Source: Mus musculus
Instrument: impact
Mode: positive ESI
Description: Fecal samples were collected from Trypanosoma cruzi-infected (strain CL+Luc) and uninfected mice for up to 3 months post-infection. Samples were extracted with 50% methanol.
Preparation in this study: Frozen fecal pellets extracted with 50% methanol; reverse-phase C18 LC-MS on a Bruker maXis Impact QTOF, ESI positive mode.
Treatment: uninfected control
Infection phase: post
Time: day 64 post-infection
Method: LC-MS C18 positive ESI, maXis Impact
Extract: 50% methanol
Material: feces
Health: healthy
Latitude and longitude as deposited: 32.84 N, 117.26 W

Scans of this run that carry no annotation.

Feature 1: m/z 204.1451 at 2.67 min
#Ion m/z	rel_int
84.0859	295
86.1016	135
91.0596	61
93.0724	41
103.0590	500
105.0499	91
107.0533	41
110.0761	49
120.0859	999
121.0917	128
129.1062	59
130.0724	68
130.0911	103
132.0475	154
132.0849	42
146.0649	35
147.1200	38
160.0432	51
178.0543	216

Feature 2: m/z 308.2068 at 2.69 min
#Ion m/z	rel_int
84.0503	47
84.0859	98
86.1020	114
110.0769	142
113.0763	105
128.1122	51
129.1079	106
130.0913	122
137.1121	999
138.1148	82
147.1172	47
156.0819	74
205.1744	52
220.1843	121
221.1683	412
222.1720	63
222.2018	55
246.1999	49
262.1935	150
264.2105	641
265.2136	98
266.1902	312

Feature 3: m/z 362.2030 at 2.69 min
#Ion m/z	rel_int
74.0657	126
84.0501	171
86.1020	314
101.0762	159
102.0598	261
110.0753	87
112.0801	81
129.1076	124
132.1066	341
140.0751	776
141.0734	131
142.0897	76
158.0861	198
159.0820	144
167.0849	74
168.0694	170
185.0972	218
197.1330	284
203.1063	999
204.1106	76
231.1033	136
243.1374	287

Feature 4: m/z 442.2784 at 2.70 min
#Ion m/z	rel_int
70.0716	218
84.0501	42
86.1020	167
102.0617	48
110.0769	105
116.0767	56
120.0850	48
129.1076	52
133.0662	75
136.0806	71
147.0816	60
147.1175	51
157.1377	76
185.1688	120
203.1064	49
213.0909	242
215.1420	55
230.1175	999
231.1190	137
244.1318	52
245.1172	93
260.2028	44

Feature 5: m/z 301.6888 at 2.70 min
#Ion m/z	rel_int
70.0716	555
72.0868	180
84.0499	265
84.0864	378
86.1020	557
110.0765	589
116.0747	154
127.0911	158
129.1069	360
130.0914	582
136.0674	323
137.0677	112
141.1074	305
147.1174	470
156.0829	148
176.0860	162
187.1121	149
201.1284	267
221.1065	136
229.1591	999
230.1618	154
267.1119	115

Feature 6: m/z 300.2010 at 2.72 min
#Ion m/z	rel_int
70.0719	422
72.0864	89
84.0505	87
84.0866	237
86.1019	356
110.0764	253
116.0749	125
120.0853	83
127.0920	68
129.1067	203
130.0905	192
136.0665	999
137.0679	77
141.1065	284
147.1168	207
156.0804	74
169.1018	111
173.1322	58
175.1242	93
201.1264	68
229.1585	837
230.1608	94

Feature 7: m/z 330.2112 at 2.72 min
#Ion m/z	rel_int
70.0716	362
72.0874	185
84.0861	131
86.1022	551
102.0600	112
110.0758	340
116.0759	111
127.0912	129
129.1072	161
130.0904	162
136.0786	112
152.0751	226
156.0812	97
169.1009	152
173.0966	148
187.1123	124
198.0800	191
215.1066	156
217.1220	999
218.1248	100
229.1565	152
282.1856	198

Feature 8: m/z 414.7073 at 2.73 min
#Ion m/z	rel_int
70.0715	363
72.0873	269
84.0510	195
86.1024	830
102.0606	245
110.0760	577
130.0543	192
136.0795	247
143.1224	401
147.0804	477
147.1174	184
156.0816	171
171.1171	202
173.0977	177
185.1696	200
187.1123	184
189.1286	189
201.1277	429
203.1061	647
227.1068	182
229.1220	422
244.1322	999

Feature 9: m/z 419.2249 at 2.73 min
#Ion m/z	rel_int
72.0873	378
86.1021	641
102.0603	427
120.0863	574
129.1069	283
132.1064	558
141.0701	303
155.0855	347
159.0817	390
171.0796	470
173.0962	712
173.1333	310
183.1167	279
187.1485	326
189.0913	702
189.1283	287
201.0910	318
201.1275	999
203.1068	374
217.0854	640
229.1227	537
233.1530	274

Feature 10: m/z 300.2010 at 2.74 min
#Ion m/z	rel_int
70.0717	920
72.0870	142
84.0492	99
84.0862	375
86.1020	461
110.0765	442
116.0750	330
120.0865	231
129.1060	296
130.0909	422
136.0673	498
141.1064	258
147.1176	256
156.0809	130
159.1214	86
169.1005	98
169.1382	126
173.1296	80
175.1245	131
187.1119	137
229.1578	999
230.1618	133

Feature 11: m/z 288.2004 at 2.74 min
#Ion m/z	rel_int
70.0715	683
72.0866	956
84.0501	253
84.0862	760
86.1022	788
107.0536	253
110.0765	677
116.0757	422
118.0905	449
120.0861	784
127.0913	287
129.1067	619
130.0913	671
136.0809	344
143.1227	999
144.1057	240
147.1172	581
156.0817	384
171.1163	220
175.1243	212
189.1280	491
201.1267	212

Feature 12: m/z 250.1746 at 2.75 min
#Ion m/z	rel_int
70.0714	175
72.0875	158
84.0492	179
84.0863	682
86.1017	511
95.0662	96
103.0595	134
107.0537	123
110.0759	999
120.0847	495
129.1072	290
130.0907	549
136.0790	278
147.1169	154
156.0803	326
159.0963	96
175.1224	152
196.1477	98
215.0823	118
230.1073	117
244.1698	192
248.1152	167

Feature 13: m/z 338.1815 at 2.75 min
#Ion m/z	rel_int
70.0703	100
72.0871	183
84.0867	144
86.1022	272
104.0577	81
110.0754	282
113.0760	220
120.0856	760
129.1066	335
130.0908	242
136.0800	999
147.1157	195
156.0811	80
165.0600	195
169.1394	81
176.1117	148
182.0846	222
191.1057	88
193.1010	279
201.1254	105
221.1312	82
239.1084	100

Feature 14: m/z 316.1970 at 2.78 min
#Ion m/z	rel_int
70.0716	642
72.0862	385
84.0506	261
84.0864	333
86.1022	288
110.0761	255
120.0856	143
129.1069	458
130.0907	350
138.0957	180
147.1171	418
155.1230	147
157.1018	383
173.1333	276
182.1324	493
183.1165	430
215.1428	999
216.1458	144
219.1375	194
229.1587	629
244.1695	439
267.1482	151

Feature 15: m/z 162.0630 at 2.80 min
#Ion m/z	rel_int
63.0291	12
79.0602	37
89.0440	384
90.0465	16
91.0593	41
95.0525	17
105.0498	42
106.0697	59
107.0541	157
116.0544	999
117.0404	27
117.0592	108
119.0533	11
126.0382	12
133.0573	77
134.0649	418
135.0679	33
144.0497	631
145.0529	66
154.0441	27
162.0594	522

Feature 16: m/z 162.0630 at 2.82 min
#Ion m/z	rel_int
77.0445	15
79.0612	31
89.0442	376
90.0462	27
91.0600	35
95.0545	20
105.0503	47
106.0703	65
107.0541	129
116.0545	999
117.0593	96
126.0388	14
133.0570	79
134.0646	356
135.0681	25
144.0496	612
145.0531	64
154.0449	18
162.0595	433

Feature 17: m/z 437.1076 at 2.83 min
#Ion m/z	rel_int
116.0744	10
120.0853	10
162.0599	243
163.0629	33
190.0541	56
191.0714	13
208.0651	46
229.1596	22
230.0462	999
231.0494	121
231.1737	10
232.0494	12
238.0417	14
246.0119	12
248.0555	12
256.0522	19
264.0223	50
282.0317	124
283.0363	21
300.0421	25

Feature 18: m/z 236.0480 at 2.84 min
#Ion m/z	rel_int
84.0859	115
86.1020	134
107.0547	61
110.0759	183
116.0537	71
120.0862	173
129.1071	86
130.0910	85
134.0658	122
136.0788	62
144.0491	166
146.0666	66
147.1187	100
161.0507	65
162.0596	999
163.0647	95
192.0393	60
202.0203	79
208.0125	94
210.0481	152
220.0312	63
228.0592	114

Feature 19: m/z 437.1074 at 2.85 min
#Ion m/z	rel_int
158.1009	12
162.0595	220
163.0622	27
190.0539	36
208.0642	40
230.0462	999
231.0494	120
231.1170	13
232.0516	11
238.0422	11
246.0094	13
256.0528	16
264.0224	40
282.0320	118
283.0349	21
300.0433	21

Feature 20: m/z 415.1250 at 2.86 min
#Ion m/z	rel_int
144.0486	11
162.0594	999
163.0625	102
190.0540	241
191.0570	27
208.0643	379
209.0674	45

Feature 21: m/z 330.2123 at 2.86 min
#Ion m/z	rel_int
70.0716	67
134.0645	40
144.0498	52
162.0594	999
163.0624	76
171.1163	42
190.0538	51
192.0372	36
202.0215	71
208.0640	36
210.0475	67
220.0321	78
228.0586	60
229.1581	196
236.0278	35
238.0423	139
246.0110	42
254.0387	65
256.0523	150
264.0219	151
282.0321	362
300.0413	58

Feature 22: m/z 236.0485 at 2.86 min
#Ion m/z	rel_int
70.0703	109
84.0870	231
86.1016	302
107.0537	106
110.0763	129
116.0531	155
120.0860	154
129.1082	82
130.0907	269
134.0646	137
136.0800	73
144.0483	294
147.1180	138
148.0452	87
162.0594	999
163.0636	92
192.0380	86
208.0107	80
210.0482	132
220.0328	85
228.0558	100
233.9895	70

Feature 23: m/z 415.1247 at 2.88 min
#Ion m/z	rel_int
86.1019	12
162.0597	999
163.0628	101
190.0542	230
191.0577	27
208.0645	364
209.0680	43
229.1584	25

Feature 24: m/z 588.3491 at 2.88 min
#Ion m/z	rel_int
86.1022	374
130.0549	191
147.0813	999
162.0597	211
198.0918	213
199.1844	870
201.0916	136
208.0643	160
218.1175	596
227.1795	449
258.1472	121
284.1998	270
302.1019	115
305.1514	160
311.1743	151
329.1850	174
344.1591	223
362.1707	353
371.2318	125
414.2736	111
424.2592	131
442.2684	131

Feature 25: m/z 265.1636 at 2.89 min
#Ion m/z	rel_int
70.0709	63
72.0860	65
84.0867	62
86.1020	107
103.0595	163
104.0587	48
110.0768	278
120.0858	999
121.0884	68
122.0783	41
127.0900	43
129.1072	76
130.0679	36
130.0912	81
144.0869	35
146.0640	35
147.1172	64
156.0820	39
162.0603	88
221.1109	35
221.1308	41
238.0420	57

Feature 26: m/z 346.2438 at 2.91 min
#Ion m/z	rel_int
70.0707	67
72.0875	194
84.0855	147
86.1021	999
110.0761	122
127.0925	104
129.1070	171
130.0910	179
136.0805	71
141.1079	114
147.1172	194
150.0641	105
152.0761	68
159.0970	66
169.1011	85
171.1532	156
186.1278	108
199.1847	302
201.1288	82
215.1422	70
233.1526	116
262.1449	182

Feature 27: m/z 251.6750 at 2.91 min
#Ion m/z	rel_int
72.0872	129
84.0509	158
84.0861	702
86.1021	999
102.0611	91
110.0765	801
120.0850	210
129.1075	185
130.0911	519
132.0879	88
136.0867	113
147.1168	291
156.0830	123
159.0984	117
162.0601	82
163.0898	91
175.1225	226
178.1368	115
197.1329	145
215.1446	151
249.1639	176
250.1664	84

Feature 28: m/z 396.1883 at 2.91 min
#Ion m/z	rel_int
70.0711	148
72.0870	135
84.0505	180
86.1018	494
101.0752	154
102.0598	286
110.0771	320
120.0858	746
129.1062	259
130.0911	216
136.0804	486
140.0751	534
156.0822	158
159.0811	201
166.0911	523
167.0916	130
168.0704	224
185.0966	238
187.1117	759
203.1077	999
231.1099	241
277.1234	173

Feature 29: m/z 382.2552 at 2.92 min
#Ion m/z	rel_int
72.0871	104
84.0861	113
86.1016	232
110.0762	999
120.0853	402
121.0897	68
129.1066	135
130.0909	95
136.0804	195
138.0710	75
141.1069	72
147.1163	102
156.0815	68
162.0587	77
169.1026	64
178.1384	372
223.1598	525
234.1270	635
235.1300	134
251.1544	128
338.2121	117
364.1906	71

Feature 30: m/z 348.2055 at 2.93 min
#Ion m/z	rel_int
70.0710	132
72.0867	984
84.0867	214
86.1021	953
104.0579	196
110.0763	308
120.0853	217
129.1068	216
132.0851	130
133.0372	160
136.0808	446
147.1176	201
150.0629	478
155.1228	139
159.0961	211
160.0835	220
171.1537	999
183.1172	129
199.1845	159
201.1264	157
215.1431	149
249.1302	212

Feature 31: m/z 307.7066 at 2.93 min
#Ion m/z	rel_int
70.0723	157
72.0867	150
84.0503	136
84.0864	290
86.1020	561
110.0762	999
120.0852	175
127.0917	246
129.1071	213
130.0916	232
147.1173	269
166.0651	154
175.1239	252
176.0863	311
187.1487	245
221.1075	319
239.1179	222
244.1692	265
249.1025	200
267.1119	336
272.1744	303
301.1913	249

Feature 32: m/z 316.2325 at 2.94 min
#Ion m/z	rel_int
70.0724	91
72.0869	469
84.0868	106
86.1021	918
110.0763	283
120.0859	246
128.1116	136
129.1079	106
130.0916	137
136.0800	79
147.1174	134
171.1536	588
173.1327	848
199.1470	70
199.1841	70
217.1579	135
231.0800	356
233.1449	97
259.1224	405
277.1328	999
284.1184	134
302.1281	378

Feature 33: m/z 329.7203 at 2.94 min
#Ion m/z	rel_int
70.0713	143
72.0869	155
74.0663	94
84.0509	91
84.0857	107
86.1019	717
101.0752	145
110.0760	233
116.0752	169
120.0853	136
129.1075	150
130.0914	177
136.0806	157
142.1271	301
143.1223	194
147.1180	194
156.0807	103
162.0592	129
173.0972	126
187.1477	999
215.1434	167
243.1367	138

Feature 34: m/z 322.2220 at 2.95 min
#Ion m/z	rel_int
84.0861	280
86.1023	478
110.0762	999
120.0854	388
129.1073	224
130.0914	267
136.0803	358
151.1267	768
156.0804	623
172.1197	210
221.1067	164
232.0831	226
235.1835	424
249.1025	194
260.1256	320
276.2098	171
277.1327	211
278.1357	951
278.2250	849
280.1716	163
280.2048	357
303.1314	279

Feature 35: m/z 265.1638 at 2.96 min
#Ion m/z	rel_int
70.0715	31
72.0871	418
73.0899	12
84.0864	13
86.1018	14
91.0600	18
93.0749	13
103.0593	79
107.0558	13
110.0760	24
116.0751	79
120.0855	999
121.0890	80
131.0536	32
145.0328	11
146.0646	12
149.0640	28
166.0902	138
167.0926	14
177.0618	22
221.0597	16
247.0735	11

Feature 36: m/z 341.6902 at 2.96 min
#Ion m/z	rel_int
70.0717	59
84.0859	52
86.1020	326
110.0761	999
120.0858	57
129.1074	73
130.0919	59
136.0813	54
141.1066	82
156.0811	71
162.0588	76
186.1273	77
207.0921	54
221.1057	66
235.0857	48
249.1024	70
252.1126	63
253.0965	72
267.1104	54
288.1125	52
306.1215	135
324.1328	139

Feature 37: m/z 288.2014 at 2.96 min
#Ion m/z	rel_int
70.0720	80
72.0868	298
84.0866	117
86.1021	654
87.1048	26
110.0760	99
112.0810	54
116.0756	139
120.0858	128
129.1069	999
130.0913	120
132.1071	96
136.0785	55
143.1226	489
144.1244	44
147.1165	65
156.0837	34
157.1026	44
187.1137	33
215.1423	22
229.1598	26
244.1697	24

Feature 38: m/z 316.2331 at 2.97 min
#Ion m/z	rel_int
70.0715	77
72.0870	267
84.0872	73
86.1023	382
110.0759	205
114.0964	148
116.0747	76
120.0856	77
129.1074	84
130.0908	83
136.0814	95
143.1237	50
147.1157	49
159.1174	999
171.1526	177
173.1326	283
231.0804	108
239.1545	67
259.1218	122
277.1334	286
284.1169	60
302.1284	131

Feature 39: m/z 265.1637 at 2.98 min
#Ion m/z	rel_int
70.0720	31
72.0871	312
73.0906	15
84.0861	16
86.1019	14
91.0589	12
93.0761	17
103.0597	72
107.0543	13
110.0763	36
116.0759	126
120.0859	999
121.0892	75
130.0913	15
131.0543	19
146.0647	11
149.0645	16
166.0902	89
177.0677	16
221.0605	16

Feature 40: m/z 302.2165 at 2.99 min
#Ion m/z	rel_int
70.0715	75
72.0864	35
84.0866	59
86.1021	999
87.1049	52
110.0760	379
116.0749	44
120.0848	47
129.1065	75
130.0908	79
136.0807	266
144.1073	41
147.1172	62
156.0818	542
157.0844	37
157.1383	668
158.1411	54
166.0657	33
195.0953	56
235.1230	84
244.1676	34
253.1331	71

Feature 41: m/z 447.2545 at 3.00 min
#Ion m/z	rel_int
72.0868	212
86.1023	999
129.1069	185
132.1051	135
136.0808	264
150.0626	132
173.1328	180
185.1688	186
187.1121	378
189.0923	218
199.1845	465
201.0913	355
201.1278	423
215.1056	322
215.1426	296
217.0847	153
229.1210	136
229.1583	211
233.1543	243
243.1383	149
261.1579	132
330.1688	217

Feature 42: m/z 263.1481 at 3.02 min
#Ion m/z	rel_int
70.0714	43
72.0879	60
84.0871	32
86.1029	60
91.0596	23
93.0749	28
103.0595	102
104.0602	14
110.0767	60
116.0754	188
120.0856	999
121.0891	93
129.1071	25
130.0731	23
130.0908	36
136.0812	19
147.1172	21
156.0798	15
161.1377	27
166.0914	25
175.0891	14
189.1335	14

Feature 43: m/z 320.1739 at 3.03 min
#Ion m/z	rel_int
72.0872	167
84.0870	36
86.1020	442
87.0606	51
110.0759	65
114.0964	153
120.0850	62
128.1113	57
129.1072	58
130.0918	33
136.0796	40
141.1064	34
143.1228	95
150.0630	34
156.0809	55
159.1175	999
160.1207	103
173.1326	569
174.1349	50
201.1266	32
231.1753	33
277.1328	46

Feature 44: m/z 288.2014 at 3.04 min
#Ion m/z	rel_int
72.0872	353
73.0895	11
84.0866	20
86.1021	334
87.1066	19
107.0539	17
110.0763	17
118.0923	18
120.0852	40
129.1070	999
130.1096	64
132.1064	70
136.0803	11
143.1223	241
144.1247	13
147.1175	11
149.0089	11
157.1015	50
171.1176	10
195.0134	11
206.1221	14
231.1706	20

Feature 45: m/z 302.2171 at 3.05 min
#Ion m/z	rel_int
72.0872	424
73.0909	23
84.0862	68
86.1019	297
110.0763	94
120.0851	91
129.1075	72
130.0918	56
132.1073	77
136.0805	41
141.1080	23
143.1226	999
144.1260	64
147.1170	54
156.0827	35
157.1380	60
171.1173	87
189.1285	35
195.0961	54
204.1385	29
231.1739	52
285.1245	32

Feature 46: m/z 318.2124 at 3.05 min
#Ion m/z	rel_int
70.0713	69
72.0873	139
84.0865	168
86.1023	899
102.0966	229
110.0764	202
114.0972	110
116.0750	85
120.0853	99
123.1228	72
128.1115	163
129.1063	143
130.0909	121
136.0797	93
143.1225	142
147.1172	84
159.0850	67
159.1174	789
170.0637	92
173.1329	999
174.1366	83
201.1272	90

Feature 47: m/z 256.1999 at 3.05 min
#Ion m/z	rel_int
81.0758	28
84.0870	41
86.1021	32
93.0750	27
94.0713	49
96.0859	81
103.0597	33
107.0898	30
108.0852	48
110.0765	107
110.1023	47
120.0866	99
122.1004	44
124.1164	41
130.0899	42
156.0814	28
192.1796	28
220.1735	593
221.1765	75
225.0597	39
238.1844	999
239.1860	99

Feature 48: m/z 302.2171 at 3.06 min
#Ion m/z	rel_int
72.0870	502
84.0498	55
84.0863	78
86.1020	867
110.0759	112
118.0911	66
120.0859	185
129.1078	73
130.0921	106
132.1066	81
136.0805	54
143.1227	999
144.1250	76
147.1174	84
156.0810	47
157.1385	420
171.1176	112
185.1329	47
189.1275	45
195.0957	184
231.1751	101
285.1272	66

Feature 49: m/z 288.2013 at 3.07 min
#Ion m/z	rel_int
70.0717	23
72.0873	435
84.0864	36
86.1022	457
87.1059	23
110.0760	118
112.1171	23
118.0910	42
120.0859	74
129.1070	999
130.0915	59
130.1103	66
132.1067	159
136.0808	32
143.1230	227
157.1027	50
166.0567	24
170.1002	67
171.1166	26
175.1138	29
180.0844	24
189.1283	62

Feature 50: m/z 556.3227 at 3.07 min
#Ion m/z	rel_int
70.0715	58
86.1024	77
133.0654	59
141.1072	36
143.1227	25
155.1222	69
171.1169	43
183.1166	73
197.1323	28
200.1437	999
201.1460	110
213.0915	120
215.1422	51
228.1382	558
229.1410	64
230.1174	934
231.1199	115
242.1542	25
268.1686	27
327.2061	119
328.2091	25
329.1845	71

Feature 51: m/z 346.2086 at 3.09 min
#Ion m/z	rel_int
72.0868	222
84.0860	58
86.1022	268
88.0455	67
120.0855	70
127.0913	216
129.1074	69
130.0907	48
132.1071	94
141.1070	190
142.0909	375
147.1185	48
155.1225	61
156.1066	64
166.0912	108
169.1020	181
183.1171	60
187.1120	999
188.1148	69
201.1276	336
212.0958	114
229.1230	75

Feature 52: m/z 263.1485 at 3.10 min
#Ion m/z	rel_int
70.0720	57
72.0863	12
84.0869	51
86.1025	39
91.0600	16
93.0743	26
103.0597	144
104.0599	14
107.0558	10
110.0764	76
116.0751	236
120.0857	999
121.0882	67
129.1074	46
130.0700	21
130.0907	38
131.0536	12
136.0792	15
147.1180	16
175.0921	13
234.1248	15

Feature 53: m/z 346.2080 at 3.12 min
#Ion m/z	rel_int
72.0872	206
84.0863	61
86.1019	501
88.0455	91
110.0759	69
120.0855	108
127.0911	126
129.1069	59
132.1059	127
138.0966	61
141.1071	219
142.0906	223
155.1227	58
156.1063	244
166.0897	69
169.1010	97
183.1168	105
187.1120	610
201.1273	999
202.1313	87
212.0953	67
247.1326	70

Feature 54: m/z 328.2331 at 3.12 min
#Ion m/z	rel_int
70.0713	498
71.0747	40
72.0873	102
84.0864	104
86.1021	308
110.0758	213
116.0775	79
120.0855	333
129.1061	164
130.0908	88
132.0489	63
136.0801	135
147.1170	75
156.0836	98
169.1384	114
173.1317	47
183.1532	108
197.1315	70
215.1429	999
216.1461	74
229.1587	964
230.1612	100

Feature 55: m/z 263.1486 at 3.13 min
#Ion m/z	rel_int
70.0713	70
84.0858	49
86.1023	41
91.0591	17
93.0751	19
103.0594	129
110.0751	23
113.0771	14
116.0752	234
117.0783	14
120.0855	999
121.0890	71
129.1064	19
130.0705	21
130.0907	37
131.0553	14
147.1180	16
150.0596	23
203.0867	31
234.1277	89
235.1303	21
261.1265	14

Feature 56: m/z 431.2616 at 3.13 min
#Ion m/z	rel_int
70.0717	135
72.0869	319
86.1018	489
102.0590	138
110.0766	154
120.0851	125
129.1070	150
132.1065	124
136.0800	151
155.0850	179
157.1382	117
169.1017	166
173.0961	264
185.1696	142
187.1123	999
187.1486	115
201.0909	240
201.1273	245
215.1060	549
215.1428	164
217.1587	144
229.1222	137

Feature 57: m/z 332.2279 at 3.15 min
#Ion m/z	rel_int
70.0714	136
72.0867	465
74.0663	258
84.0857	97
86.1020	999
110.0766	162
120.0858	237
123.0494	117
128.1119	306
129.1081	99
132.1069	287
136.0802	175
138.0950	98
142.1278	139
155.1239	96
173.1326	537
185.1699	279
187.1482	457
201.1271	213
215.1427	135
219.1374	199
233.1539	361

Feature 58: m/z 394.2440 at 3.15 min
#Ion m/z	rel_int
70.0712	245
72.0870	181
84.0499	88
86.1021	999
102.0601	92
110.0763	164
120.0855	555
129.1064	82
136.0801	423
150.0626	127
165.0601	125
167.0862	146
181.1019	127
182.0853	236
185.1688	656
213.0907	75
213.1638	89
215.1422	155
261.0952	76
263.1410	82
279.1371	597
280.1420	91

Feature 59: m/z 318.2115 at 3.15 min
#Ion m/z	rel_int
72.0871	504
84.0504	133
84.0870	173
86.1021	818
104.0584	117
110.0767	465
113.0762	539
120.0853	555
129.1079	244
130.0901	212
132.1067	999
136.0820	157
143.1215	202
146.0641	129
147.1169	194
159.0965	119
159.1176	359
161.0786	110
173.1317	514
195.0891	116
201.1281	152
219.1375	614

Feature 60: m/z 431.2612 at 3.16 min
#Ion m/z	rel_int
72.0870	366
86.1020	768
102.0604	317
110.0764	164
120.0864	205
129.0698	154
129.1071	208
132.1067	222
143.1216	199
146.0653	169
155.0858	267
157.1395	179
173.0961	999
183.1163	172
185.1695	161
187.1121	456
200.1075	166
201.0907	857
201.1281	256
215.1061	193
231.1746	362
247.1138	395
